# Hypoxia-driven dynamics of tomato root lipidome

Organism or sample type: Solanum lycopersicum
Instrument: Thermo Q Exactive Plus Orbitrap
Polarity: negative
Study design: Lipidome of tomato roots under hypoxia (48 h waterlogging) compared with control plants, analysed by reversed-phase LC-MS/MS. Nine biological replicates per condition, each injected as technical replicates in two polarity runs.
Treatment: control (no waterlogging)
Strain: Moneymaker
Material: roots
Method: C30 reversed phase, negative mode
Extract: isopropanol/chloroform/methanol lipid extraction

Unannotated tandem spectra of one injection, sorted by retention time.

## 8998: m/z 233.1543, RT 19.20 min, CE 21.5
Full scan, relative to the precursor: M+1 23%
<pre>
52.062  1%
55.972  1%
111.949  2%
188.941  2%
200.939  3%
201.940  2%
233.154  100%
</pre>

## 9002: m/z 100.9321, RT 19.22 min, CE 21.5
<pre>
65.049  1%
100.932  100%
</pre>

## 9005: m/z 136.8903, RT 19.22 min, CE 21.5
<pre>
93.033  17%
93.044  8%
136.891  100%
</pre>

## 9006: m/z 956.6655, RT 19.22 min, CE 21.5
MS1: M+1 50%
<pre>
68.994  11%
70.032  2%
109.990  2%
112.984  100%
216.055  1%
235.188  2%
344.335  1%
842.665  3%
858.657  2%
</pre>

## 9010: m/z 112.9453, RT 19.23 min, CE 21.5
<pre>
59.049  1%
68.994  100%
70.236  1%
</pre>

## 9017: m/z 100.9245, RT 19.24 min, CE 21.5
<pre>
99.924  31%
100.925  41%
100.932  100%
100.944  14%
</pre>

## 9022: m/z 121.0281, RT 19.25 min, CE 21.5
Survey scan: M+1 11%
<pre>
52.528  3%
58.508  3%
70.262  22%
70.266  5%
82.275  4%
121.028  100%
</pre>

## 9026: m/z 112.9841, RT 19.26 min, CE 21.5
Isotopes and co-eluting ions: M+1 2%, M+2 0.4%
<pre>
59.049  1%
68.994  100%
112.984  10%
</pre>

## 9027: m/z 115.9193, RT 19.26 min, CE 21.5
<pre>
70.218  2%
70.222  2%
99.924  11%
115.919  100%
</pre>

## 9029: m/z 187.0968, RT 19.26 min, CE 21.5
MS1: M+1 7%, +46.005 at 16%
<pre>
99.924  5%
113.925  6%
115.919  3%
125.096  39%
126.098  3%
142.897  8%
143.898  14%
158.892  13%
159.892  21%
171.198  3%
175.941  3%
187.097  100%
</pre>

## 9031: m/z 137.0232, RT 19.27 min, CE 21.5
<pre>
93.033  74%
93.044  76%
137.023  100%
</pre>

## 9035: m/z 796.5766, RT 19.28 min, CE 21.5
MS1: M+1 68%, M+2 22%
<pre>
100.932  17%
115.919  39%
116.927  1%
158.974  100%
</pre>

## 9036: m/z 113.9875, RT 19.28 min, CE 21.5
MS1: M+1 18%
<pre>
57.033  2%
59.049  3%
68.994  100%
69.998  87%
79.928  2%
83.027  2%
97.930  9%
97.979  2%
113.987  23%
</pre>

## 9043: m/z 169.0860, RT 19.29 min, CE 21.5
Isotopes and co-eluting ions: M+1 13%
<pre>
59.894  6%
69.091  6%
70.900  13%
70.904  22%
71.049  9%
86.966  6%
97.064  6%
125.059  6%
125.096  100%
169.086  36%
</pre>

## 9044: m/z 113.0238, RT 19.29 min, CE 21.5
<pre>
59.049  1%
68.994  100%
</pre>

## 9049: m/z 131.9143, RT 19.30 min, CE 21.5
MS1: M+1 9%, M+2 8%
<pre>
99.924  11%
100.932  5%
110.127  2%
115.919  100%
</pre>

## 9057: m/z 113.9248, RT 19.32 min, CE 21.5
<pre>
57.033  5%
59.048  3%
68.994  100%
69.998  84%
97.930  13%
113.925  92%
</pre>

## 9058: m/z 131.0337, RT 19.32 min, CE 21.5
<pre>
57.072  11%
85.064  12%
87.044  30%
95.030  10%
99.924  46%
113.925  100%
131.034  12%
</pre>

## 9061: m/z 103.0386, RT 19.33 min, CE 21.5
<pre>
57.033  100%
59.049  17%
100.924  10%
103.039  18%
</pre>

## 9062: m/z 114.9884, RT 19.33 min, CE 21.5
<pre>
68.994  48%
83.894  3%
89.915  3%
97.930  14%
99.924  100%
</pre>

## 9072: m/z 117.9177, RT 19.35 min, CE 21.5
<pre>
74.911  2%
99.924  100%
100.925  16%
101.923  5%
106.125  2%
117.918  47%
</pre>

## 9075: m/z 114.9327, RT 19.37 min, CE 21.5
<pre>
59.012  4%
61.066  3%
68.994  45%
70.989  5%
70.993  13%
86.017  2%
97.930  11%
99.924  60%
114.933  100%
</pre>

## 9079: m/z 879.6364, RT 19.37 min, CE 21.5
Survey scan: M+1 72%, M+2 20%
<pre>
102.954  39%
156.125  37%
250.785  35%
261.158  38%
371.428  31%
561.377  41%
843.675  100%
</pre>

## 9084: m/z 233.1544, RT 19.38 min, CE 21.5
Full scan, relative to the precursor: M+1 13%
<pre>
83.048  2%
158.893  2%
159.892  2%
188.941  3%
200.900  1%
200.940  4%
201.940  5%
233.154  100%
</pre>

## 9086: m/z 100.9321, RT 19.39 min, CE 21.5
<pre>
99.924  35%
100.925  41%
100.932  100%
100.944  16%
</pre>

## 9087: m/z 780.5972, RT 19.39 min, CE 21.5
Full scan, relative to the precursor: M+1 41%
<pre>
68.994  11%
70.960  8%
112.984  100%
215.164  2%
708.753  2%
</pre>

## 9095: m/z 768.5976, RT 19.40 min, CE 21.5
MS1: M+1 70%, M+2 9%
<pre>
68.994  10%
112.984  100%
193.813  2%
216.068  2%
230.029  2%
623.447  2%
</pre>

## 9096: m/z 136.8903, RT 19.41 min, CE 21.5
<pre>
93.033  23%
93.044  11%
136.890  100%
</pre>

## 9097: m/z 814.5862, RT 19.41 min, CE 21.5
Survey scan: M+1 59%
<pre>
95.065  3%
100.932  14%
115.919  33%
158.974  100%
323.208  4%
549.327  4%
</pre>

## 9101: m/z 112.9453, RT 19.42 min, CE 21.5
<pre>
59.049  1%
68.994  100%
</pre>

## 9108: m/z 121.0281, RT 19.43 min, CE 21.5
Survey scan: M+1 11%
<pre>
70.308  29%
121.028  100%
</pre>

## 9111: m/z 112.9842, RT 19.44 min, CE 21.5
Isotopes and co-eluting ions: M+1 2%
<pre>
59.049  1%
68.994  100%
112.984  10%
</pre>

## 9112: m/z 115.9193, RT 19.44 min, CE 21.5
<pre>
99.924  11%
115.919  100%
</pre>

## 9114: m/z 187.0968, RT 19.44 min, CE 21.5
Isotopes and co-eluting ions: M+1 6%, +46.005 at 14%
<pre>
76.078  4%
99.924  5%
110.968  4%
113.925  6%
125.096  49%
126.099  5%
142.897  11%
143.898  12%
148.918  5%
158.892  21%
159.893  29%
164.172  4%
187.097  100%
</pre>

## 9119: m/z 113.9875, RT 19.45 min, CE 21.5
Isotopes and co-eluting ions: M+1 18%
<pre>
57.033  4%
68.994  100%
69.998  87%
97.930  10%
113.988  18%
</pre>

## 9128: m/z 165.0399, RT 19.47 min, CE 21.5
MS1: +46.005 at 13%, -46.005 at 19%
<pre>
77.062  11%
86.925  13%
121.028  45%
149.008  100%
165.040  77%
</pre>

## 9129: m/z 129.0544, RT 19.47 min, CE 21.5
<pre>
74.906  42%
85.028  100%
99.924  61%
123.039  42%
129.055  76%
</pre>

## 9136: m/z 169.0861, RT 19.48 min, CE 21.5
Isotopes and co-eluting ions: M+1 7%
<pre>
58.012  6%
70.901  36%
70.905  12%
71.049  10%
125.060  9%
125.096  100%
169.086  48%
</pre>

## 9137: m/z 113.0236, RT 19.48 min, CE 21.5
<pre>
59.049  1%
68.994  100%
</pre>

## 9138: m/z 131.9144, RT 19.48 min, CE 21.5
<pre>
70.658  10%
97.231  1%
97.267  2%
99.924  11%
100.932  6%
115.919  100%
</pre>

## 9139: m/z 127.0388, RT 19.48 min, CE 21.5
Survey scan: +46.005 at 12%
<pre>
52.230  29%
61.763  41%
71.169  71%
71.173  100%
81.286  26%
83.049  54%
108.618  25%
112.354  26%
120.790  28%
127.039  37%
</pre>

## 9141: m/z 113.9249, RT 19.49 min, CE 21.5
<pre>
59.049  4%
68.994  100%
69.998  92%
72.923  2%
97.930  10%
113.925  84%
</pre>

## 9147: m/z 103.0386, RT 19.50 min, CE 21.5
<pre>
57.033  100%
59.049  36%
65.020  12%
100.924  18%
103.039  32%
</pre>

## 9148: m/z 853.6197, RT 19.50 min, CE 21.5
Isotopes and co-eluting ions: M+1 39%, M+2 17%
<pre>
63.153  25%
71.170  100%
71.174  67%
83.553  26%
143.213  26%
311.149  24%
</pre>

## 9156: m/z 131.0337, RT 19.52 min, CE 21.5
<pre>
85.064  24%
87.044  67%
99.924  47%
113.925  100%
131.034  27%
</pre>

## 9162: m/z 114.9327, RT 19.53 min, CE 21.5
<pre>
68.994  48%
97.930  12%
99.924  62%
114.933  100%
</pre>

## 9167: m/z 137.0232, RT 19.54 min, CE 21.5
<pre>
93.033  87%
93.044  60%
137.023  100%
</pre>

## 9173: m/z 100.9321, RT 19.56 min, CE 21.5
<pre>
57.033  1%
98.038  1%
100.932  100%
</pre>

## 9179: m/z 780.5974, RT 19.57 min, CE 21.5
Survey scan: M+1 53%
<pre>
68.994  11%
112.984  100%
219.013  1%
</pre>

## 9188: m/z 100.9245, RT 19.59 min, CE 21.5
<pre>
70.903  13%
70.907  4%
100.925  100%
</pre>

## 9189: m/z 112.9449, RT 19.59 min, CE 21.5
<pre>
59.049  1%
68.994  100%
</pre>

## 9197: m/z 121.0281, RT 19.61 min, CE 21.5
<pre>
65.109  3%
65.262  3%
70.203  35%
78.757  3%
121.028  100%
</pre>

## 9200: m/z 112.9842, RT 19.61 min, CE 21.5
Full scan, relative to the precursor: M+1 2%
<pre>
59.049  1%
68.994  100%
112.984  10%
</pre>

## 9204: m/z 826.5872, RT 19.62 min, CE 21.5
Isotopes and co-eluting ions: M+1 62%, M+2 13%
<pre>
100.932  15%
115.919  35%
158.974  100%
272.902  2%
279.233  31%
293.177  2%
319.163  2%
339.326  10%
360.771  2%
605.555  2%
</pre>

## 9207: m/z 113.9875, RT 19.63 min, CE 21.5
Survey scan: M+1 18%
<pre>
59.049  2%
68.994  100%
69.998  81%
97.930  6%
113.988  17%
</pre>

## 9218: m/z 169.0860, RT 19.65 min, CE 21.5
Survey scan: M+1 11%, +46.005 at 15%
<pre>
71.049  9%
97.065  7%
99.008  6%
125.060  8%
125.096  100%
169.086  36%
</pre>

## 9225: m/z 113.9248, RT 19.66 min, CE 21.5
<pre>
57.033  3%
59.049  3%
68.994  100%
69.998  86%
70.899  4%
70.904  7%
97.930  3%
113.925  36%
</pre>

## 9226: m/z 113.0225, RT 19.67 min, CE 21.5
<pre>
68.994  100%
</pre>

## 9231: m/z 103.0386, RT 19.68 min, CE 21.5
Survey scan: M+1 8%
<pre>
57.033  100%
59.049  24%
90.881  12%
100.924  20%
103.039  36%
</pre>

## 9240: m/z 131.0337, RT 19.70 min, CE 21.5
<pre>
85.064  57%
87.044  100%
87.112  29%
99.924  53%
113.925  85%
131.034  72%
</pre>

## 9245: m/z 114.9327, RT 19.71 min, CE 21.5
<pre>
68.994  100%
71.048  8%
97.930  11%
99.924  49%
114.933  85%
</pre>

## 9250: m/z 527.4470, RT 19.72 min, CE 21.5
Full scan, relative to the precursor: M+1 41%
<pre>
94.893  2%
263.921  3%
414.321  3%
527.447  100%
</pre>

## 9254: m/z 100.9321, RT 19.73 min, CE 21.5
<pre>
62.943  2%
79.965  2%
96.031  2%
100.932  100%
</pre>
